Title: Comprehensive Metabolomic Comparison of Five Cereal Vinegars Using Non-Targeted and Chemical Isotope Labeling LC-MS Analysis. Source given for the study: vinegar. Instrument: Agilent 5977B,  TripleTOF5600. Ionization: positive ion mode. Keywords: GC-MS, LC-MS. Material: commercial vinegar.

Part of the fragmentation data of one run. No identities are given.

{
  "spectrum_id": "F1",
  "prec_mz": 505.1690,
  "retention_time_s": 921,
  "mz": [279.0823, 208.0720, 181.0485, 251.0845, 226.0814, 505.1704, 133.0321, 236.0612, 165.0553, 225.0794, 153.0571, 207.0622, 137.0625, 247.0645, 251.0992, 193.0514, 179.0686, 165.0906, 161.0627, 247.0833, 125.0651, 180.0739, 164.0414, 155.0650, 151.0407, 133.0605, 233.0801, 225.0689],
  "RelativeIntensity": [100, 44, 44, 38, 23, 19, 17, 17, 14, 14, 11, 10, 10, 10, 10, 7, 7, 6, 6, 6, 5, 5, 5, 5, 4, 4, 4, 4]
}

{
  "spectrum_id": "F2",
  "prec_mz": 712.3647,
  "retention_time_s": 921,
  "mz": [360.1917, 263.1377, 712.3685, 353.1812, 569.3038, 473.2816, 217.1311, 597.3274, 70.0677, 450.2206, 597.2907, 240.0939, 694.3686, 325.1971, 367.2060],
  "RelativeIntensity": [100, 29, 18, 13, 8, 5, 5, 5, 4, 4, 4, 4, 3, 3, 2]
}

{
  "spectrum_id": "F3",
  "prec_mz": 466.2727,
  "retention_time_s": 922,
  "mz": [242.1537, 241.1536, 144.1021, 70.0650, 70.0764, 244.0678, 205.0947, 71.0675, 240.1427],
  "RelativeIntensity": [100, 73, 39, 9, 9, 8, 8, 5, 4]
}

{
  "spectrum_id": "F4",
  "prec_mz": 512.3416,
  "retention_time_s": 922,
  "mz": [314.2042, 70.0661, 217.1525, 155.0781, 171.1157, 160.1330, 72.0853, 363.1418, 338.1215, 199.1450],
  "RelativeIntensity": [100, 15, 15, 10, 7, 6, 6, 5, 4, 3]
}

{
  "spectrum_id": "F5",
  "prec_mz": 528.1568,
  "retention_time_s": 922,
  "mz": [528.1635, 214.1157, 511.2881, 110.0701, 302.1519, 301.1127, 414.2109, 398.1860, 303.0787, 302.0673, 169.0965, 251.1528, 219.1279, 415.2197, 183.1127, 72.0809, 110.0651, 294.1120, 285.1989, 93.0397],
  "RelativeIntensity": [100, 34, 22, 15, 12, 12, 11, 11, 7, 7, 7, 6, 6, 6, 6, 5, 3, 2, 2, 1]
}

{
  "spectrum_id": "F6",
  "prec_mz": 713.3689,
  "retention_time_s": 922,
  "mz": [361.1904, 360.1922, 263.1393, 353.1823, 217.1355, 450.2136, 241.0972, 451.2417, 474.2732, 264.1429, 70.0671, 354.1735, 218.1401, 598.3047, 197.1328, 422.2372, 695.3576, 667.1725, 354.1989, 598.2803, 315.1982, 449.1360, 240.0950, 115.0864, 264.1294, 211.1485, 359.0521],
  "RelativeIntensity": [100, 97, 33, 14, 13, 11, 9, 9, 8, 7, 7, 6, 6, 6, 5, 5, 5, 4, 4, 4, 4, 4, 4, 3, 3, 3, 2]
}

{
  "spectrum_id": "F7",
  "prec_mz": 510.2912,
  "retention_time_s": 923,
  "mz": [241.1576, 266.1078, 334.1688, 397.1592, 320.2667, 221.0885, 219.0922, 249.0735, 144.1014, 189.0503, 379.1914, 379.2079, 362.1483, 155.0827, 72.0822, 223.1487],
  "RelativeIntensity": [100, 94, 63, 37, 33, 27, 20, 15, 14, 13, 9, 9, 9, 9, 8, 7]
}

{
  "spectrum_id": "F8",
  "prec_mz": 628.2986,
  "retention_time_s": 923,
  "mz": [273.1399, 628.2969, 420.2176, 425.2144, 453.2123, 420.2302, 70.0679, 610.2463, 402.1331, 610.3178, 610.2062, 176.0883, 120.0794, 213.1205, 420.1938, 214.1322],
  "RelativeIntensity": [100, 46, 37, 24, 21, 20, 19, 16, 13, 12, 12, 11, 11, 10, 3, 2]
}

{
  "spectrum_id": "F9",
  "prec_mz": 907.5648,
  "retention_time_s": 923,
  "mz": [890.5276, 844.5063, 147.0997, 203.1263, 889.3433, 441.2744, 899.0389, 899.0685, 221.1367, 811.4014, 762.4709, 131.0663],
  "RelativeIntensity": [100, 37, 37, 20, 14, 10, 10, 10, 9, 5, 4, 4]
}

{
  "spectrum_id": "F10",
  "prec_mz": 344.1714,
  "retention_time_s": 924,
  "mz": [196.0724, 121.0664, 103.0560, 167.0721, 195.0978, 327.0764, 79.0569, 77.0359, 107.0465, 168.0757, 131.0496, 174.9947, 327.0874, 130.0625, 233.0346, 157.0083, 51.0275, 177.0844, 149.0921, 145.0973, 130.0693, 98.9851, 91.0560],
  "RelativeIntensity": [100, 56, 52, 46, 43, 37, 19, 19, 17, 15, 12, 9, 9, 8, 7, 6, 3, 3, 3, 3, 3, 2, 2]
}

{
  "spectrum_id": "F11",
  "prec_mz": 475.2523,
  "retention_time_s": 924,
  "mz": [279.0849, 251.0920, 151.0379, 362.1733, 362.1582, 457.1977, 219.0661, 265.1134, 182.0723, 317.1264, 178.0572, 147.0802, 145.0709, 249.0858, 139.0411, 208.9842, 203.0674, 170.0934, 153.0521, 344.1490, 236.0713, 217.0384, 247.0605, 109.1071],
  "RelativeIntensity": [100, 45, 35, 25, 24, 21, 10, 9, 8, 7, 7, 7, 7, 7, 7, 6, 6, 5, 5, 5, 4, 4, 3, 3]
}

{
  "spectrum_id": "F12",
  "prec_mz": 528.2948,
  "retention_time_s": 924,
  "mz": [197.0918, 72.0834, 214.1238, 372.1033, 325.1115, 248.0890, 469.2835, 197.1344, 110.0637, 110.0755],
  "RelativeIntensity": [100, 91, 82, 79, 73, 48, 44, 43, 32, 32]
}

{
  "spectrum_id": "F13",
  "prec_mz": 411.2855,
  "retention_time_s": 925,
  "mz": [393.2813, 375.2513, 411.2826, 358.2362, 323.1209, 375.2785, 393.2578, 218.1214, 176.0783, 376.2269, 133.0628, 195.0920, 235.1418, 305.1188, 287.1612, 262.1423, 253.1068, 189.0864, 157.0995, 269.1588, 261.1754, 260.1660, 164.0711, 161.0948, 143.0857, 375.1901, 299.0871, 206.1196],
  "RelativeIntensity": [100, 67, 65, 61, 33, 27, 23, 22, 21, 13, 13, 13, 12, 12, 12, 11, 11, 9, 9, 8, 7, 7, 6, 6, 5, 4, 4, 3]
}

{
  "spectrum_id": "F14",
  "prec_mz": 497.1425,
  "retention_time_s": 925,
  "mz": [497.1413, 302.0766, 144.1006, 201.0587, 479.1385, 219.0704, 299.0988, 218.0543, 195.0664, 218.0679, 451.2215, 70.0666, 86.0938, 84.0424],
  "RelativeIntensity": [100, 32, 13, 8, 4, 4, 3, 3, 3, 2, 2, 1, 1, 1]
}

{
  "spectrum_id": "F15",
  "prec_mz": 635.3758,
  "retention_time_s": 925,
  "mz": [215.1385, 635.3785, 447.2626, 393.2441, 72.0810, 70.0671, 435.1461, 421.2409, 377.1732, 330.1772, 280.1461, 280.1704, 213.1144, 231.1095, 348.1927, 86.0944, 626.2778, 326.2029, 233.1328, 120.0834],
  "RelativeIntensity": [100, 54, 31, 31, 16, 16, 16, 15, 14, 14, 12, 12, 11, 8, 7, 5, 5, 3, 3, 2]
}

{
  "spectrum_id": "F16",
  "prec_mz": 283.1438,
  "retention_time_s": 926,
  "mz": [169.0776, 179.0722, 168.0629, 169.0660, 84.9615, 91.0567, 57.0762],
  "RelativeIntensity": [100, 22, 22, 16, 11, 8, 6]
}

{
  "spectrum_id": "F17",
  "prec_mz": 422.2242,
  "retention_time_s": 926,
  "mz": [422.2227, 309.1384, 379.1420, 243.0872, 244.0948, 379.1601, 252.1220, 260.1250, 243.0985, 233.1273, 217.0717, 149.0240, 86.0937, 187.1024, 72.0852],
  "RelativeIntensity": [100, 49, 35, 28, 20, 11, 7, 5, 5, 4, 4, 4, 3, 2, 1]
}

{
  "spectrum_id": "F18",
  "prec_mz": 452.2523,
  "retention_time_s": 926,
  "mz": [380.2519, 302.0634, 273.1570, 86.0973, 120.0802, 70.0674, 316.0743, 269.1043],
  "RelativeIntensity": [100, 89, 64, 59, 42, 32, 23, 21]
}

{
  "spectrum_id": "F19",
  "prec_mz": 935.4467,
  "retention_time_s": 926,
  "mz": [832.4031, 832.3550, 833.4054, 557.2675, 814.4179, 813.3953, 685.3404, 796.3692],
  "RelativeIntensity": [100, 44, 33, 18, 15, 15, 13, 7]
}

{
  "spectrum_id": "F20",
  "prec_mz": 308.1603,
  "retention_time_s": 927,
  "mz": [262.1568, 165.1021, 193.0937, 122.0827, 290.1452, 70.0673, 262.1034, 233.1084, 165.1258, 69.0734, 93.0642, 81.0480, 136.0504, 91.0541, 82.9900, 290.0623, 145.0583, 137.1018],
  "RelativeIntensity": [100, 62, 52, 17, 15, 12, 11, 10, 9, 7, 6, 6, 5, 4, 4, 4, 3, 3]
}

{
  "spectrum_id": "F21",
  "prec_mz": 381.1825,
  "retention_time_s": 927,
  "mz": [308.1647, 151.0750, 91.0569, 381.1803, 363.1681, 264.1026, 278.1131, 293.1506, 119.0508, 292.1270, 280.1319, 259.0979, 250.1171, 338.1324, 335.1721, 184.1195, 321.1376, 280.1238, 167.0774, 278.1254, 276.1355, 115.0569, 292.1494, 158.0925, 136.0504],
  "RelativeIntensity": [100, 79, 42, 37, 28, 27, 23, 22, 20, 18, 18, 14, 13, 12, 12, 11, 11, 11, 8, 7, 7, 7, 5, 5, 5]
}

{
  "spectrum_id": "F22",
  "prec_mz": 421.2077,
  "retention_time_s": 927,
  "mz": [378.1482, 243.0862, 198.0614, 421.2081, 257.1043, 172.0879, 219.0683, 377.1362, 377.2047, 199.0583, 151.0241, 185.0772, 70.0669, 244.0897, 225.0851],
  "RelativeIntensity": [100, 81, 18, 16, 13, 10, 4, 4, 4, 4, 4, 3, 3, 2, 2]
}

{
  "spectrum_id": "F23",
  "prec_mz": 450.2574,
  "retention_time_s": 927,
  "mz": [450.2538, 351.1884, 305.1834, 238.1032, 238.1206, 166.0883, 132.1065, 70.0674, 404.1977, 404.2545],
  "RelativeIntensity": [100, 54, 19, 7, 6, 4, 3, 2, 2, 2]
}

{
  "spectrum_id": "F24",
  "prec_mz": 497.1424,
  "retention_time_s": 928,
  "mz": [497.1358, 144.1012, 302.0670, 302.0921, 173.0892, 347.1433, 399.1420, 355.1344, 134.1092, 191.0759, 70.0669],
  "RelativeIntensity": [100, 63, 62, 31, 18, 11, 8, 8, 7, 6, 3]
}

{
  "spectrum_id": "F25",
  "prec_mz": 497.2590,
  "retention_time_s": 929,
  "mz": [144.1009, 302.0783, 70.0661, 488.1086, 451.1525, 347.1266, 347.1422, 302.0673, 86.1024],
  "RelativeIntensity": [100, 75, 49, 40, 38, 25, 25, 16, 4]
}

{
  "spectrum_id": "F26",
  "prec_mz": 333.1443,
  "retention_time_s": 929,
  "mz": [140.0680, 287.1541, 112.0739, 120.0842, 333.1418, 96.0794, 130.0635, 187.1064, 185.1003, 91.0495, 84.0419, 70.0687, 115.0486, 112.0784, 168.0658],
  "RelativeIntensity": [100, 49, 29, 28, 20, 18, 16, 15, 15, 10, 10, 9, 8, 8, 5]
}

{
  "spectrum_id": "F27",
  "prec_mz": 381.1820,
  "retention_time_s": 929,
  "mz": [308.1617, 151.0747, 278.1219, 364.1509, 381.1839, 250.1016, 338.1383, 91.0527, 363.1801, 276.1332, 108.0573, 119.0496, 260.1024, 294.1386, 205.1038],
  "RelativeIntensity": [100, 72, 26, 24, 21, 17, 17, 15, 12, 10, 6, 5, 5, 3, 2]
}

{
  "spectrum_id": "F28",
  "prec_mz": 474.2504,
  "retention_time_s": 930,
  "mz": [319.2228, 147.0844, 133.1004, 456.1331, 283.1968, 474.2570, 429.2475, 201.1385, 187.1151, 301.2069, 72.0794, 267.0641],
  "RelativeIntensity": [100, 39, 26, 26, 26, 20, 19, 17, 17, 16, 8, 5]
}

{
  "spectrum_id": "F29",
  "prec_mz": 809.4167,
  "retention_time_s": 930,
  "mz": [694.3509, 454.2557, 453.1985, 694.3898, 566.3005, 538.3043, 226.1159, 486.2800, 371.1866, 566.2669, 454.2919, 70.0652, 581.2555, 245.1217, 437.2329, 360.1841, 339.1927, 328.1621, 226.1275, 217.1426, 792.4232, 376.1830, 211.1382],
  "RelativeIntensity": [100, 37, 35, 26, 23, 23, 18, 17, 15, 14, 12, 10, 9, 9, 8, 7, 7, 7, 6, 6, 5, 4, 3]
}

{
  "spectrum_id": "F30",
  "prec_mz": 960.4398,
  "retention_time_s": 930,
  "mz": [960.4440, 492.1828],
  "RelativeIntensity": [100, 2]
}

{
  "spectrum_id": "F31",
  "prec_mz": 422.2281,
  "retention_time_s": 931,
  "mz": [120.0824, 309.1539, 422.2341, 279.1761, 263.1817, 327.2231, 133.1055, 226.0941, 220.1453, 72.0835, 263.1604, 143.0781, 77.0383],
  "RelativeIntensity": [100, 26, 21, 17, 16, 14, 9, 8, 7, 6, 6, 3, 2]
}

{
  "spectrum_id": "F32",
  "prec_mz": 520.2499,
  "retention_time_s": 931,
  "mz": [423.2045, 377.2033, 364.1622, 363.1698, 265.0176, 308.0680, 281.0444, 423.1756, 310.1187, 70.0662],
  "RelativeIntensity": [100, 94, 31, 31, 26, 19, 18, 11, 10, 5]
}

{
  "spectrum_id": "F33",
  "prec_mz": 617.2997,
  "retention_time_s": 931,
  "mz": [263.1436, 264.1425, 70.0679, 229.1513, 393.1926, 230.1544, 86.1007, 217.1317, 377.2244, 160.1351, 355.1689, 120.0786, 197.1355, 166.0859, 440.1814, 71.0708, 279.1042, 599.2833, 273.2181],
  "RelativeIntensity": [100, 97, 21, 14, 13, 12, 10, 9, 7, 7, 7, 6, 6, 6, 6, 5, 5, 4, 2]
}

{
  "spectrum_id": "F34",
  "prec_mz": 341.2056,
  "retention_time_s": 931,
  "mz": [144.1005, 70.0668, 72.0838, 229.0429, 152.0613, 152.1111, 165.0679, 168.0677, 71.0469, 237.1049, 227.0848, 91.0495, 184.0832, 170.1167, 226.0656, 99.0475, 183.0908, 341.2063, 287.1686],
  "RelativeIntensity": [100, 42, 35, 19, 19, 18, 18, 11, 11, 9, 8, 8, 8, 7, 6, 6, 4, 3, 2]
}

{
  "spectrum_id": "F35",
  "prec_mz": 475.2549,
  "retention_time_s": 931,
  "mz": [475.2502, 120.0800, 219.1507, 376.1864, 247.1466, 330.1707, 72.0831, 457.2222, 457.1664, 330.1863, 313.1633, 320.1232, 253.0879, 429.2039],
  "RelativeIntensity": [100, 58, 55, 22, 17, 17, 11, 10, 8, 7, 6, 4, 4, 3]
}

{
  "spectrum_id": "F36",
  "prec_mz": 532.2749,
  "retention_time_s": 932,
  "mz": [332.1593, 173.1247, 86.0986, 158.0636, 175.0846, 219.0716, 199.1839, 116.0765, 173.1358, 288.1741, 143.1111, 514.2667, 201.1237, 254.1487, 202.0503, 174.0571],
  "RelativeIntensity": [100, 56, 44, 26, 22, 18, 17, 15, 14, 12, 11, 11, 10, 8, 7, 3]
}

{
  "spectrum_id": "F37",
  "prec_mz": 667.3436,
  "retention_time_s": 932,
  "mz": [667.3478, 433.2472, 183.1469, 341.0200, 211.1496, 649.3389, 70.0682, 120.0837, 417.2454, 445.2411, 183.1560, 502.2404, 665.1840, 166.0827, 520.2704, 429.0985, 286.1675, 86.0965, 217.0960, 445.2320, 445.2639, 314.1693, 221.0783],
  "RelativeIntensity": [100, 68, 29, 17, 14, 13, 12, 11, 11, 10, 10, 9, 8, 7, 7, 7, 5, 5, 5, 4, 4, 4, 3]
}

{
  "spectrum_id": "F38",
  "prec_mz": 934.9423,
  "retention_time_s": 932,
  "mz": [934.9442, 814.3745, 239.1094, 832.3995, 831.4133, 796.3875, 703.3427, 557.2836, 557.2645, 832.3617, 314.1874, 685.3566, 322.1794, 258.1102, 241.0896, 831.3746, 566.2992, 429.1893, 257.1237, 126.0527],
  "RelativeIntensity": [100, 84, 81, 75, 75, 74, 69, 62, 46, 38, 35, 26, 23, 21, 20, 19, 16, 14, 10, 7]
}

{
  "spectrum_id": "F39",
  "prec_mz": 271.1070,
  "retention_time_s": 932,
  "mz": [225.1004, 182.0820, 180.0771, 169.0786, 181.0823, 167.0745, 223.0906, 130.0605, 195.0889, 154.0658, 165.0652, 144.0833, 153.0703, 225.2251, 197.1080, 170.0762, 167.0457, 132.0475, 208.0741, 105.0679, 183.0923, 168.0787, 156.0877, 129.0716, 115.0559, 144.0724, 120.0750, 115.0441],
  "RelativeIntensity": [100, 35, 32, 31, 28, 25, 22, 21, 19, 16, 15, 14, 10, 8, 7, 7, 7, 6, 6, 5, 5, 5, 5, 4, 4, 3, 3, 3]
}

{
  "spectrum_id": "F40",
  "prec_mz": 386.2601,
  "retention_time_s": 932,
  "mz": [144.1002, 368.1437, 368.2256, 184.1120, 70.0677, 72.0834, 250.1218, 170.1141, 99.0496, 84.0535, 199.1550, 55.0544],
  "RelativeIntensity": [100, 52, 52, 46, 45, 34, 28, 23, 18, 12, 6, 3]
}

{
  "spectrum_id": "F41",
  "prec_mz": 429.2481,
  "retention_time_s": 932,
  "mz": [144.0804, 429.2481, 383.1781, 171.0921, 284.1801, 305.1178, 312.1764, 277.1075, 241.1663, 141.0991, 143.0772, 154.0637, 332.1755, 182.0535, 118.0822, 411.2794, 86.0946],
  "RelativeIntensity": [100, 100, 84, 56, 51, 44, 25, 24, 22, 17, 15, 13, 13, 10, 8, 7, 3]
}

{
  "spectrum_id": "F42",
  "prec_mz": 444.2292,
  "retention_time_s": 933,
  "mz": [186.1135, 72.0827, 200.0543, 245.1222, 91.0522, 146.0579],
  "RelativeIntensity": [100, 65, 47, 47, 19, 8]
}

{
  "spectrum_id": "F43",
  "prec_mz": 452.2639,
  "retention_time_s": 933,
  "mz": [452.2649, 124.0385, 293.2155, 155.0940, 322.1756],
  "RelativeIntensity": [100, 33, 9, 8, 3]
}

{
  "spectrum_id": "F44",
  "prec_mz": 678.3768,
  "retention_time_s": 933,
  "mz": [678.3787, 660.3826, 661.4257, 661.3586, 660.2785, 147.0997, 434.2048, 660.3373, 481.2750, 411.1335, 183.1147, 73.0664, 235.1131],
  "RelativeIntensity": [100, 28, 24, 16, 16, 15, 13, 12, 10, 9, 6, 4, 2]
}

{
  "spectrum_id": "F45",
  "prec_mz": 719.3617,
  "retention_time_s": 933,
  "mz": [328.1700, 244.1355, 244.1213, 354.1835, 719.3705, 623.2092, 340.0902, 337.1569, 263.1419, 233.1804, 233.0855, 120.0835, 597.2764, 70.0693],
  "RelativeIntensity": [100, 86, 81, 69, 66, 46, 45, 34, 30, 28, 28, 20, 15, 10]
}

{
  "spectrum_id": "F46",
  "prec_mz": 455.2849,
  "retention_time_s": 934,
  "mz": [324.1946, 72.0826, 437.2711, 86.0977, 197.1216, 231.1583, 324.1789, 152.0682, 296.1860, 225.1338, 199.1817, 55.0574, 84.0456],
  "RelativeIntensity": [100, 47, 44, 39, 37, 32, 29, 26, 18, 16, 15, 12, 5]
}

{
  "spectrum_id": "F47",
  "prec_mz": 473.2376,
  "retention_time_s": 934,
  "mz": [158.0967, 321.1160, 270.1483, 168.0776, 356.1044, 308.1472, 209.0832, 185.1012, 86.0938, 139.0483, 203.0855, 156.0717],
  "RelativeIntensity": [100, 25, 23, 23, 20, 12, 10, 10, 7, 6, 5, 4]
}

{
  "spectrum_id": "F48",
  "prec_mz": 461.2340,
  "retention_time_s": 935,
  "mz": [461.2329, 302.2357, 302.2277, 443.1652, 209.0699, 302.2105, 237.1132, 175.0740, 70.0649, 348.2386, 259.0869],
  "RelativeIntensity": [100, 27, 22, 20, 14, 11, 10, 8, 8, 6, 5]
}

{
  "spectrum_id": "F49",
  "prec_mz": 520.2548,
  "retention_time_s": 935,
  "mz": [520.2501, 423.1843, 363.1644, 365.2099, 364.1804, 220.1012, 310.1205],
  "RelativeIntensity": [100, 24, 9, 7, 7, 6, 3]
}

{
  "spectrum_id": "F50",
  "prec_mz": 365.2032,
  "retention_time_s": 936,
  "mz": [252.1204, 137.1077, 139.0395, 347.1651, 138.1104, 234.1164, 206.1125, 94.0819],
  "RelativeIntensity": [100, 27, 14, 11, 10, 9, 6, 4]
}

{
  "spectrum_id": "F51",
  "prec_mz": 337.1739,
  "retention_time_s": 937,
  "mz": [337.1754, 319.1647, 273.0858, 79.0585, 296.1034, 147.0802, 245.0243, 145.0667],
  "RelativeIntensity": [100, 76, 26, 14, 13, 9, 6, 5]
}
